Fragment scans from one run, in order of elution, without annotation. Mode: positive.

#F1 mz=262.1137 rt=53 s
strong (>30%): 109.0637 127.0502 142.9990 143.0367 147.0320 149.0120 150.0338 155.0341 159.0327 165.0415 171.0318 171.0858 173.0489 175.0266 187.0274 189.0418 191.0572 205.0375 207.0513 209.0656 215.0205 217.0749 234.9539 236.9477
medium (5-30%): 70.0650 95.0856 118.0460 125.0584 151.0264 157.0818 163.0276 219.0550 233.0701 245.0300 252.9614 254.9556

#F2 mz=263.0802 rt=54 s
strong (>30%): 261.1305
medium (5-30%): 118.0456 171.0839 199.0617 217.0736
weak (<5%): 105.0328 127.0053 127.0518 143.0371 144.0608 145.0163 159.0303 161.0462 180.0900 191.0581 205.0380 215.0237 218.0754 234.9499 235.0872

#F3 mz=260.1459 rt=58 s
strong (>30%): 171.0855 180.0905 217.0746
medium (5-30%): 118.0459 125.0954 127.0515 143.1070 144.0620 151.0700 162.0809 191.0581 199.0641 235.0850
weak (<5%): 107.0849 109.0407 127.0063 129.0215 135.0566 141.0225 145.0167 147.0327 153.0678 155.0366 159.0322 163.0274 172.0877 173.0476 173.0816 177.0421 181.0531 200.0659 218.0772

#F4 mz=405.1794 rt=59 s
strong (>30%): 199.0640 217.0742 235.0849 245.0692 263.0799
medium (5-30%): 181.0531 218.0776 227.0593 246.0728
weak (<5%): 200.0672 236.0878 264.0831 341.1621 359.1741

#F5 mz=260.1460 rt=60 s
strong (>30%): 171.0856 180.0907 217.0746
medium (5-30%): 118.0463 125.0958 127.0510 143.1053 144.0616 151.0701 162.0805 173.0483 181.0528 199.0639 235.0852
weak (<5%): 83.0482 107.0849 109.0414 127.0057 135.0562 141.0227 145.0173 147.0321 153.0712 155.0371 159.0324 163.0282 172.0858 177.0428 191.0581 200.0667 218.0768 234.9505

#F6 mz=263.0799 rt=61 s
strong (>30%): 261.1309
medium (5-30%): 118.0467 127.0509 171.0859 180.0909 199.0631 217.0738 218.0774
weak (<5%): 105.0329 107.0843 109.0397 125.0954 127.0064 141.0224 143.1054 144.0617 147.0332 155.0365 159.0313 172.0864 173.0509 174.9852 182.0868 191.0591 200.0678 235.0834

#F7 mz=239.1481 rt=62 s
strong (>30%): 105.0329 118.0455 171.0864 199.0635 217.0741
medium (5-30%): 84.9604 95.0466 125.0957 127.0065 127.0518 141.0206 143.1064 144.0619 145.0158 147.0317 151.0683 155.0356 159.0329 162.0816 163.0240 163.0762 165.0411 170.0481 173.0488 177.0425 177.1396 180.0897 181.0502 188.0572 191.0582 205.1346 206.0708 215.0555 221.0679 223.1412 235.0848

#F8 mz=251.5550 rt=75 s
strong (>30%): 139.0378 234.9506
medium (5-30%): 98.9759 110.9744 123.0440 128.9857 146.9965 147.0443 147.9821 169.0159 174.9843 179.0037 184.0053 185.0479 191.0022 197.0152 198.9259 202.0162 203.0202 203.0589 209.0129 211.0291 215.0205 216.9404 221.0729 227.0227 229.0378 235.9486 245.0334 247.0472
weak (<5%): 105.0326 125.0175 181.0424 183.0310 185.0121 236.9526

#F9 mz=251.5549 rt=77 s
strong (>30%): 139.0387 234.9507
medium (5-30%): 98.9750 105.0321 110.9765 116.9860 123.0439 128.9861 146.9948 147.0436 147.9824 151.0054 165.0064 167.0385 174.0236 174.9845 179.0012 181.0142 183.0320 184.0076 185.0489 187.0276 189.0104 191.0030 197.0143 198.9303 203.0594 209.0111 215.0226 216.9406 221.0687 227.0216 229.0386 235.9480 245.0321 247.0478

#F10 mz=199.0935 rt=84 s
strong (>30%): 156.9735 174.9816 176.9803
medium (5-30%): 77.0381 84.9592 105.0367 106.9924 107.0505 121.0622 125.0291 138.9632 140.9594 151.0391 152.9525 158.9689 175.9717 179.0013 185.0453 192.9843 193.0404 194.9899 197.0135
weak (<5%): 97.0077 97.0652 111.0768 112.0305 120.9536 127.0046 139.9613 168.9678 177.9811

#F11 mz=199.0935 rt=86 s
strong (>30%): 174.9826 176.9813 194.9909
medium (5-30%): 84.9605 91.0532 95.0472 97.0644 105.0698 106.9918 116.9821 120.9526 125.0010 127.0082 138.9628 140.9590 150.9537 152.9515 153.0220 155.0043 156.9731 157.9762 158.9691 175.9771 177.9800 185.0464 192.9888 193.0434 197.0087

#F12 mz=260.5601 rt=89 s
strong (>30%): 98.9747 116.9863 234.9499
medium (5-30%): 84.9593 95.0500 99.0791 105.0307 133.0060 134.9960 139.0366 153.0094 155.0376 159.0335 161.0477 163.0284 173.0491 179.0585 187.0621 188.0694 191.0593 197.0106 198.9296 203.0574 205.0356 205.0707 212.9198 215.0212 216.9418 217.0751 221.0677 235.9479 236.9469 243.0504 248.9408 252.9571 254.9604

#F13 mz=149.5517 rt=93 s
strong (>30%): 105.0347 143.0380
medium (5-30%): 77.0383 79.0547 91.0528 95.0486 98.9753 106.0374 115.0083 125.0260 127.0060

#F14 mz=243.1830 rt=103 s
strong (>30%): 102.0907 123.1162
medium (5-30%): 81.0693 84.0788 95.0845 124.1208 128.1066 162.0569 181.0510 197.0512 199.0622 215.0225 215.0577 217.0731
weak (<5%): 79.0533 85.0650 86.0981 98.9755 103.0933 127.0058 139.0078 145.0186 153.0234 159.0320 169.0526 173.0488 185.0410 191.0214 197.0081 203.0587 210.0467 220.0255 228.0496 234.9538 238.0400 239.0493

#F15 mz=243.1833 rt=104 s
strong (>30%): 102.0910 123.1161
medium (5-30%): 81.0695 84.0803 98.9761 105.0322 128.1071 181.0498 199.0646 215.0589 217.0769
weak (<5%): 84.9599 86.0958 95.0850 103.0954 125.0599 127.0044 131.0034 139.0384 141.0196 141.0530 145.0203 163.0266 165.0439 169.0510 173.0119 174.9831 177.0405 184.1672 185.0467 191.0597 197.0125 197.0552 215.0253 234.9524 235.0826

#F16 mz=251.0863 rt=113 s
strong (>30%): 234.9510
medium (5-30%): 84.9585 174.9832 198.9287 215.0251 216.9408
weak (<5%): 105.0352 137.0583 141.0569 151.0365 156.9706 166.9971 179.0005 181.0267 184.0004 185.0124 197.0097 199.0257 201.0061 201.0398 217.0373 219.0545 246.0082

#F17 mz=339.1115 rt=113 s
strong (>30%): 337.1042
medium (5-30%): 105.0311 163.0757 169.0493 217.0377 235.0469 261.0247 277.0315 305.0235
weak (<5%): 122.0361 137.0607 141.0544 171.0996 178.9983 197.0120 215.0232 219.0509 223.0930 233.0760 243.0201 247.0395 260.0201 286.0629 287.0461 295.0438 308.9035 323.0397 337.1961 339.1072

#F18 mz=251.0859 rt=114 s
strong (>30%): 234.9515
medium (5-30%): 151.0382 174.9851 179.0020 197.0113 198.9295 201.0443 215.0251 216.9399 217.0379 235.9507 246.0066
weak (<5%): 105.0346 126.0269 152.9495 185.0124 199.0263 200.9422 202.0157 204.0558 205.0471 219.0534 234.8919 235.0469 249.1251

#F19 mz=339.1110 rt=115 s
strong (>30%): 337.1065
medium (5-30%): 105.0325 137.0598 163.0760 215.0232 217.0359 235.0479 261.0302 277.0277 305.0299 339.1121
weak (<5%): 141.0528 169.0478 171.1028 183.1030 187.0700 197.0126 201.0456 217.0735 219.0597 233.0759 263.0321 285.0632 287.0189 294.9254 296.9146 308.9114 323.0419

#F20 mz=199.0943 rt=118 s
strong (>30%): 174.9826 176.9794
medium (5-30%): 91.0540 95.0494 97.0060 105.0379 125.0029 138.9593 139.0060 140.9594 145.0195 151.0410 153.0231 154.0276 156.9713 158.9683 159.0357 169.0171 171.0355 188.9714 189.0436 192.9825 194.9922
weak (<5%): 84.9586 141.0556 143.0028 151.0093 152.9516 163.0065 169.0681 197.0137

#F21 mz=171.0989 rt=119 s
strong (>30%): 111.0069 141.0548
medium (5-30%): 56.9671 68.9972 81.0335 84.9589 91.0542 97.0079 105.0382 112.0101 126.0302 127.0340 133.9803 142.9841 152.9530
weak (<5%): 88.9522 93.0701 98.0360 109.0276 110.0347 122.0164 124.0772 127.0005 134.9403 147.0305

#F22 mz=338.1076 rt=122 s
strong (>30%): 137.0587 197.0106 203.0595 217.0404 221.0696 294.9170 312.9311 338.1061
medium (5-30%): 185.0479 201.0392 215.0192 226.0118 235.0498 261.0253 267.0520 276.9061 285.0658 287.0491 295.9162

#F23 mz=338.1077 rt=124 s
strong (>30%): 221.0677 294.9149 312.9305 338.1090
medium (5-30%): 105.0341 137.0602 163.0333 179.0001 185.0489 197.0135 203.0578 215.0206 217.0387 233.0709 235.0515 276.9077 287.0462 295.9171 299.9027 305.0555 313.2088 331.2193

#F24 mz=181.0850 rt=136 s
strong (>30%): 149.0592 174.9854
medium (5-30%): 77.0370 89.0362 91.0537 95.0488 105.0429 112.9902 115.0217 119.0492 142.9846 150.0624 151.0396 151.0706 156.9763 158.9695 176.9799
weak (<5%): 84.9600 90.0439 106.0393 117.0341 138.9620 140.9600 165.0417

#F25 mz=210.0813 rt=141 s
strong (>30%): 105.0335 149.0586 174.9852
medium (5-30%): 77.0380 84.9595 95.0507 102.9687 104.9592 106.0384 106.9635 122.9674 133.9792 138.9624 140.0387 140.9785 142.9857 150.0585 152.0209 156.9750 158.9734 158.9873 163.0264 171.0286 172.9655 175.9830 176.9822 181.0325 184.9664 186.9647 192.9952 194.9923 199.0698

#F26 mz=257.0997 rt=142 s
strong (>30%): 234.9506
medium (5-30%): 84.9597 105.0327 121.1012 140.0454 145.0197 159.0319 161.0108 161.0478 174.9875 175.0277 181.0503 189.0417 195.0596 197.0090 198.9326 199.0618 201.0399 201.1102 203.0841 207.0532 213.0704 215.0214 216.9386 217.0417 217.0758 219.0551 230.9290 235.9520 236.9499 237.1558 239.0476 252.9578 254.9549 255.1194 255.1687

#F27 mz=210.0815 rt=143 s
strong (>30%): 105.0333 149.0597 174.9849
medium (5-30%): 77.0383 84.9591 95.0498 103.0516 106.0379 122.9683 124.9693 133.9805 134.9433 138.9640 142.9844 156.0400 156.9745 158.9790 167.0671 170.9642 175.0267 176.9810 184.9674 186.9659 192.9949

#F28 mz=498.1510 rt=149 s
strong (>30%): 185.0806
medium (5-30%): 153.0542 154.0618 186.0846 194.0570 197.0817 209.0814 227.0909 251.1246 259.0653 268.0714 317.0863 403.0918
weak (<5%): 97.0285 115.0398 133.0487 167.0704 170.0580 177.0065 219.0170 223.0563 237.0281 241.1397 251.0947 252.1272 263.0943 267.1199 267.1555 281.1006 281.1382 283.1152 283.1513 301.0608 313.0584 337.1044 471.1127

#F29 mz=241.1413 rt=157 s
strong (>30%): 126.0547 199.0657 217.0747 241.1416
medium (5-30%): 92.0505 93.0686 97.0636 98.9751 105.0321 105.0666 106.0355 110.9781 112.9935 123.0794 128.0357 128.9844 149.0948 153.0231 157.0200 159.0347 163.0762 165.0082 171.0337 179.0350 181.0535 189.0394 190.0757 197.0501 201.0447 205.1692 207.0336 215.0564 219.0536 225.0438 235.0860 239.1329

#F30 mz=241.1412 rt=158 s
strong (>30%): 126.0546 199.0639 217.0743 241.1415
medium (5-30%): 84.9593 97.0653 105.0340 105.0708 107.0845 109.0635 110.9739 111.0308 119.0850 127.0570 128.9848 133.0980 135.0799 139.0762 146.9970 153.0188 155.0050 157.0211 163.0732 171.0330 173.0109 181.0529 189.0450 197.0462 201.0440 207.0333 207.0545 215.0597 225.0437 235.0848 238.0384 239.1254

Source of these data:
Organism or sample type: Homo sapiens
Mass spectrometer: impact
Sample: method: C18 RP-UHPLC, positive mode, Bruker Maxis Impact; material: Stool
Title: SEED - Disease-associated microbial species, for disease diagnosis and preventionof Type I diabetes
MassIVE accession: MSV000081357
